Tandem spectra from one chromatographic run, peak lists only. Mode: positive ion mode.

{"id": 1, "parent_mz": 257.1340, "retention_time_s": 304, "mz_values": [99.0386,117.0495,139.0732,140.0762,141.0495,159.0596,177.0703,199.0907,217.1015], "intensity_values": [10,10,100,8,13,11,7,14,17]}

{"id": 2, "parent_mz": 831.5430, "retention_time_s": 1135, "mz_values": [226.9510,831.5434], "intensity_values": [3,100]}

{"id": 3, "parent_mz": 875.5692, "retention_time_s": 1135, "mz_values": [226.9512,875.5692], "intensity_values": [2,100]}

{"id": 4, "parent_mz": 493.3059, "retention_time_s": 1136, "mz_values": [307.2641,493.3064], "intensity_values": [2,100]}

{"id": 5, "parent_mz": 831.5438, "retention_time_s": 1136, "mz_values": [226.9521,831.5441], "intensity_values": [1,100]}

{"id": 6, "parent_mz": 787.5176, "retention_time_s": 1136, "mz_values": [787.5177], "intensity_values": [100]}

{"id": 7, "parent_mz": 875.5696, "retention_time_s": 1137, "mz_values": [875.5694], "intensity_values": [100]}

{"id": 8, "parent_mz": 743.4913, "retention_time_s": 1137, "mz_values": [265.9615,603.5325,743.4906], "intensity_values": [1,3,100]}

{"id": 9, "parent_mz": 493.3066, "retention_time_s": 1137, "mz_values": [307.2624,493.3055], "intensity_values": [2,100]}

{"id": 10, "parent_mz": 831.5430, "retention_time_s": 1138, "mz_values": [90.9762,831.5442], "intensity_values": [2,100]}

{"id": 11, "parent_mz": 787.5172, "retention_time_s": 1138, "mz_values": [787.5171], "intensity_values": [100]}

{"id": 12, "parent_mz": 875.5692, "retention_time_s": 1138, "mz_values": [90.9765,875.5693], "intensity_values": [2,100]}

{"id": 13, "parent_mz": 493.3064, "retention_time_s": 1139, "mz_values": [493.3055], "intensity_values": [100]}

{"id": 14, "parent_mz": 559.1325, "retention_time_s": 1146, "mz_values": [226.9516,559.1311], "intensity_values": [5,100]}

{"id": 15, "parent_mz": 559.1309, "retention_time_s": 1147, "mz_values": [226.9510,559.1310], "intensity_values": [4,100]}

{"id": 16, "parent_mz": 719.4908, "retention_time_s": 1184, "mz_values": [242.9247,719.4910], "intensity_values": [4,100]}

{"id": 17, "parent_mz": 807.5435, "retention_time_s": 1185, "mz_values": [90.9769,226.9513,265.9634,807.5427], "intensity_values": [1,2,2,100]}

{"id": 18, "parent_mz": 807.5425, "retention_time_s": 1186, "mz_values": [90.9763,226.9517,265.9620,807.5424], "intensity_values": [1,2,1,100]}

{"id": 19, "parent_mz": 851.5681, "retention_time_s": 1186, "mz_values": [90.9765,226.9505,851.5688], "intensity_values": [2,1,100]}

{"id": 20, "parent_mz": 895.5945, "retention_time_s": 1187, "mz_values": [90.9765,895.5946], "intensity_values": [1,100]}

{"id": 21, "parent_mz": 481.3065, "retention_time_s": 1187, "mz_values": [283.2631,284.2670,481.3055], "intensity_values": [3,1,100]}

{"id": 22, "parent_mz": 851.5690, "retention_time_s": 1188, "mz_values": [226.9513,851.5695], "intensity_values": [1,100]}

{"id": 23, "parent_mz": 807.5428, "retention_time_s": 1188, "mz_values": [90.9767,226.9522,265.9627,747.6526,807.5439], "intensity_values": [1,3,1,1,100]}

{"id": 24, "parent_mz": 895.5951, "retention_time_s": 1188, "mz_values": [90.9766,226.9518,639.3554,895.5964], "intensity_values": [1,2,1,100]}

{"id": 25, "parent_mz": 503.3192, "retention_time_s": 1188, "mz_values": [283.2625,503.3183], "intensity_values": [4,100]}

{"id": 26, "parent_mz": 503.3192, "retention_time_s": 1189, "mz_values": [283.2632,284.2666,501.3758,503.3182], "intensity_values": [4,1,1,100]}

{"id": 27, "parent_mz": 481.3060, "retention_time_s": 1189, "mz_values": [283.2617,481.3052], "intensity_values": [2,100]}

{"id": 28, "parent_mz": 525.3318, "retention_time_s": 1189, "mz_values": [283.2616,525.3315], "intensity_values": [3,100]}

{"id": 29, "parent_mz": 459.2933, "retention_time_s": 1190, "mz_values": [283.2636,457.3490,459.2917], "intensity_values": [5,6,100]}

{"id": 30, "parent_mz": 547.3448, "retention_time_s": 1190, "mz_values": [283.2629,284.2677,547.3446], "intensity_values": [3,2,100]}

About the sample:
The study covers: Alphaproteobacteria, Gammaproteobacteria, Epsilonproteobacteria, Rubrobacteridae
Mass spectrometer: maXis
Extract: acetone extract of biomass
Method: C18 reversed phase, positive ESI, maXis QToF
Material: bacterial cells
Study: A metabolomics toolbox to assess and compare the metabolic potential of unexplored recalcitrant bacteria
Repository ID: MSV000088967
